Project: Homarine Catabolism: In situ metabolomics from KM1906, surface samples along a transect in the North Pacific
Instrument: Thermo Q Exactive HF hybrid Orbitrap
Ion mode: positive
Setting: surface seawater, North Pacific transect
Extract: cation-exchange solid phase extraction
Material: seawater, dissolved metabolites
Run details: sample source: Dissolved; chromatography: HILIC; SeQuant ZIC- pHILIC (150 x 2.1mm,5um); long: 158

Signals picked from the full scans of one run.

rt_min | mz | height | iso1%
2.75 | 150.128 | 2.6e4 | -
2.75 | 124.040 | 2.1e4 | -
2.75 | 493.328 | 2.0e4 | -
2.75 | 137.071 | 1.7e4 | -
2.75 | 142.004 | 1.7e4 | -
2.76 | 123.056 | 4.6e4 | -
2.76 | 234.134 | 2.0e4 | -
2.76 | 227.458 | 2.0e4 | -
2.76 | 124.112 | 1.9e4 | -
2.76 | 153.077 | 1.7e4 | -
2.78 | 138.055 | 5.7e4 | -
2.78 | 70.041 | 2.3e4 | -
2.78 | 113.046 | 2.3e4 | -
2.78 | 115.051 | 2.2e4 | -
2.78 | 108.045 | 1.6e4 | -
2.78 | 136.062 | 1.6e4 | -
2.79 | 121.051 | 1.7e4 | -
2.79 | 86.084 | 1.6e4 | -
2.81 | 358.235 | 3.1e4 | -
2.81 | 134.097 | 2.1e4 | -
2.81 | 120.081 | 1.9e4 | -
2.81 | 112.112 | 1.6e4 | -
2.81 | 526.432 | 1.6e4 | -
2.82 | 120.056 | 5.1e4 | -
2.82 | 428.276 | 2.1e4 | -
2.82 | 322.910 | 2.1e4 | -
2.82 | 166.144 | 2.0e4 | -
2.82 | 249.185 | 1.9e4 | -
2.82 | 302.306 | 1.7e4 | -
2.82 | 361.253 | 1.7e4 | -
2.82 | 155.045 | 1.7e4 | -
2.84 | 226.053 | 4.0e4 | -
2.84 | 128.144 | 1.7e4 | -
2.84 | 155.082 | 1.7e4 | -
2.84 | 170.154 | 1.7e4 | -
2.86 | 382.877 | 2.5e4 | -
2.86 | 263.042 | 2.3e4 | -
2.86 | 243.207 | 1.8e4 | -
2.86 | 179.064 | 1.6e4 | -
2.86 | 164.107 | 1.6e4 | -
2.86 | 183.030 | 1.6e4 | -
2.87 | 69.045 | 5.8e4 | -
2.87 | 73.040 | 2.1e4 | -
2.87 | 273.254 | 2.1e4 | -
2.87 | 147.077 | 1.8e4 | -
2.89 | 71.069 | 2.4e4 | -
2.89 | 246.243 | 2.1e4 | -
2.89 | 165.139 | 1.9e4 | -
2.89 | 183.113 | 1.6e4 | -
2.90 | 191.013 | 1.7e4 | -
2.90 | 305.107 | 1.7e4 | -
2.90 | 425.267 | 1.6e4 | -
2.92 | 250.051 | 3.1e4 | -
2.92 | 198.149 | 1.8e4 | -
2.92 | 230.175 | 1.5e4 | -
2.92 | 149.014 | 1.5e4 | -
2.93 | 183.169 | 2.4e4 | -
2.93 | 153.057 | 2.1e4 | -
2.93 | 227.455 | 1.7e4 | -
2.93 | 469.939 | 1.6e4 | -
2.95 | 124.112 | 2.3e4 | -
2.95 | 316.188 | 1.9e4 | -
2.96 | 216.066 | 7.0e4 | -
2.96 | 233.186 | 2.0e4 | -
2.96 | 158.097 | 1.7e4 | -
2.96 | 262.238 | 1.5e4 | -
2.98 | 343.154 | 2.1e4 | -
2.98 | 381.384 | 2.0e4 | -
2.98 | 228.123 | 1.7e4 | -
3.00 | 286.117 | 6.7e4 | -
3.00 | 235.081 | 3.5e4 | -
3.00 | 104.037 | 2.0e4 | -
3.00 | 218.211 | 1.9e4 | -
3.00 | 432.239 | 1.9e4 | -
3.00 | 259.022 | 1.5e4 | -
3.01 | 257.153 | 5.0e4 | -
3.01 | 84.058 | 3.0e4 | -
3.01 | 355.935 | 1.5e4 | -
3.06 | 60.065 | 5.8e4 | -
3.06 | 126.128 | 2.0e4 | -
3.06 | 456.883 | 2.0e4 | -
3.06 | 196.080 | 1.9e4 | -
3.06 | 197.021 | 1.7e4 | -
3.07 | 399.891 | 2.6e4 | -
3.07 | 182.081 | 1.7e4 | -
3.07 | 184.133 | 1.6e4 | -
3.09 | 166.050 | 3.5e4 | -
3.09 | 186.185 | 2.6e4 | -
3.09 | 382.130 | 2.2e4 | -
3.09 | 153.127 | 1.6e4 | -
3.10 | 143.082 | 2.0e4 | -
3.12 | 131.163 | 1.7e4 | -
3.14 | 356.280 | 1.8e4 | -
3.14 | 168.946 | 1.8e4 | -
3.14 | 183.030 | 1.6e4 | -
3.15 | 222.113 | 1.8e4 | -
3.15 | 275.277 | 1.7e4 | -
3.17 | 148.035 | 1.5e4 | -
3.18 | 113.060 | 1.8e4 | -
3.18 | 202.144 | 1.6e4 | -
3.18 | 256.059 | 1.6e4 | -
3.18 | 81.070 | 1.6e4 | -
3.18 | 189.066 | 1.5e4 | -
3.20 | 214.984 | 1.6e4 | -
3.20 | 189.149 | 1.6e4 | -
3.21 | 273.254 | 2.4e4 | -
3.23 | 425.267 | 1.7e4 | -
3.23 | 65.027 | 1.5e4 | -
3.25 | 114.105 | 2.3e4 | -
3.25 | 227.212 | 1.6e4 | -
3.26 | 343.154 | 1.7e4 | -
3.28 | 172.133 | 2.1e4 | -
3.28 | 167.082 | 1.7e4 | -
3.28 | 198.113 | 1.7e4 | -
3.28 | 316.188 | 1.6e4 | -
3.29 | 297.041 | 1.7e4 | -
3.29 | 213.113 | 1.6e4 | -
3.31 | 208.935 | 1.5e4 | -
3.32 | 113.071 | 3.6e4 | -
3.32 | 89.060 | 1.9e4 | -
3.32 | 428.276 | 1.8e4 | -
3.32 | 288.253 | 1.6e4 | -
3.34 | 159.030 | 2.4e4 | -
3.34 | 141.066 | 1.8e4 | -
3.34 | 497.970 | 1.6e4 | -
3.36 | 366.373 | 1.6e4 | -
3.36 | 319.055 | 1.6e4 | -
3.37 | 384.146 | 1.7e4 | -
3.37 | 212.165 | 1.7e4 | -
3.37 | 184.108 | 1.5e4 | -
3.39 | 212.033 | 2.1e4 | -
3.43 | 140.034 | 3.4e4 | -
3.43 | 86.084 | 1.8e4 | -
3.45 | 208.191 | 1.7e4 | -
3.45 | 383.114 | 1.5e4 | -
3.47 | 150.113 | 2.8e4 | -
3.48 | 199.054 | 2.0e4 | -
3.48 | 174.033 | 1.8e4 | -
3.48 | 128.144 | 1.6e4 | -
3.50 | 136.062 | 1.5e4 | -
3.51 | 85.051 | 1.6e4 | -
3.51 | 170.154 | 1.5e4 | -
3.53 | 234.134 | 1.8e4 | -
3.53 | 143.107 | 1.7e4 | -
3.53 | 65.027 | 1.5e4 | -
3.53 | 196.170 | 1.5e4 | -
3.54 | 227.453 | 2.0e4 | -
3.54 | 70.041 | 1.8e4 | -
3.54 | 106.066 | 1.7e4 | -
3.54 | 533.280 | 1.5e4 | -
3.56 | 122.024 | 2.4e4 | -
3.56 | 128.082 | 2.2e4 | -
3.56 | 189.149 | 1.6e4 | -
3.58 | 126.128 | 1.8e4 | -
3.58 | 264.160 | 1.6e4 | -
3.59 | 297.041 | 2.0e4 | -
3.59 | 521.359 | 2.0e4 | -
3.61 | 126.075 | 1.8e4 | -
3.63 | 273.254 | 1.9e4 | -
3.63 | 460.270 | 1.8e4 | -
3.63 | 104.037 | 1.7e4 | -
3.64 | 415.212 | 1.6e4 | -
3.64 | 240.232 | 1.5e4 | -
3.66 | 227.201 | 1.7e4 | -
3.66 | 218.212 | 1.6e4 | -
3.67 | 121.040 | 6.8e4 | -
3.69 | 145.097 | 2.5e4 | -
3.70 | 99.068 | 2.4e4 | -
3.70 | 185.117 | 2.1e4 | -
3.70 | 222.113 | 2.1e4 | -
3.70 | 112.112 | 1.6e4 | -
3.70 | 198.113 | 1.6e4 | -
3.70 | 681.484 | 1.5e4 | -
3.72 | 173.071 | 2.3e4 | -
3.72 | 111.044 | 2.2e4 | -
3.72 | 124.112 | 2.0e4 | -
3.73 | 366.051 | 2.8e4 | -
3.73 | 197.129 | 1.8e4 | -
3.73 | 150.128 | 1.6e4 | -
3.75 | 139.050 | 6.4e4 | -
3.75 | 148.039 | 1.7e4 | -
3.77 | 159.999 | 5.6e4 | -
3.77 | 396.916 | 4.9e4 | -
3.77 | 202.032 | 2.3e4 | -
3.77 | 154.134 | 1.5e4 | -
3.77 | 228.123 | 1.5e4 | -
3.78 | 127.050 | 6.6e4 | -
3.78 | 258.279 | 1.7e4 | -
3.78 | 109.065 | 1.7e4 | -
3.78 | 84.045 | 1.7e4 | -
3.78 | 113.060 | 1.5e4 | -
3.80 | 139.062 | 2.5e4 | -
3.80 | 233.186 | 1.7e4 | -
3.81 | 246.134 | 2.4e4 | -
3.81 | 475.894 | 1.6e4 | -
3.83 | 284.295 | 1.7e4 | -
3.84 | 438.379 | 2.2e4 | -
3.84 | 117.042 | 2.2e4 | -
3.84 | 180.066 | 1.8e4 | -
3.84 | 126.128 | 1.7e4 | -
